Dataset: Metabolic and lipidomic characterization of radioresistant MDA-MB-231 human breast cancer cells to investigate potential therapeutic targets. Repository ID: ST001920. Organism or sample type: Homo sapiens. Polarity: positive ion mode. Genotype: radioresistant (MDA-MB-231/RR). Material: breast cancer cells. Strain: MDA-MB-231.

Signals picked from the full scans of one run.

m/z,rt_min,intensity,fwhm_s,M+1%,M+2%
809.4,1.64,2.1e4,5,-,-
578.7,1.64,3.6e4,4,-,-
754.7,1.64,2.0e4,1,70,-
780.5,1.64,1.9e4,6,-,-
772.7,1.65,2.0e4,12,-,-
806.5,1.65,1.9e4,2,-,-
782.2,1.65,2.2e4,1,-,-
806.7,1.65,1.9e4,3,-,-
704.5,1.65,2.9e4,6,-,-
720.7,1.65,2.7e4,1,-,-
796.5,1.65,2.6e4,6,-,-
985.6,1.65,2.3e4,3,-,-
562.8,1.65,2.3e4,2,-,-
744.5,1.65,2.2e4,7,-,-
537.1,1.65,2.0e4,5,-,-
832.7,1.65,3.0e4,20,-,-
816.4,1.65,2.7e4,2,-,-
718.5,1.65,2.6e4,4,-,-
627.1,1.65,2.5e4,3,-,-
684.0,1.65,2.2e4,3,-,-
792.3,1.65,2.0e4,7,-,-
606.7,1.65,2.0e4,10,-,-
1056.7,1.65,1.9e4,3,-,-
1037.4,1.65,1.9e4,5,97,-
774.8,1.65,2.8e4,16,67,-
824.4,1.65,2.7e4,3,-,-
617.0,1.65,2.3e4,6,53,-
640.9,1.65,1.9e4,7,-,-
578.3,1.66,3.6e4,4,-,-
532.2,1.66,3.1e4,5,-,-
840.3,1.66,2.2e4,3,-,-
607.6,1.66,2.1e4,7,-,-
782.3,1.66,3.3e4,3,-,-
815.1,1.66,3.0e4,14,-,-
746.7,1.66,3.0e4,2,-,-
721.4,1.66,2.4e4,5,-,-
626.8,1.66,2.3e4,7,63,-
622.8,1.66,2.3e4,9,-,-
624.7,1.66,2.3e4,3,-,-
830.7,1.66,1.9e4,7,-,-
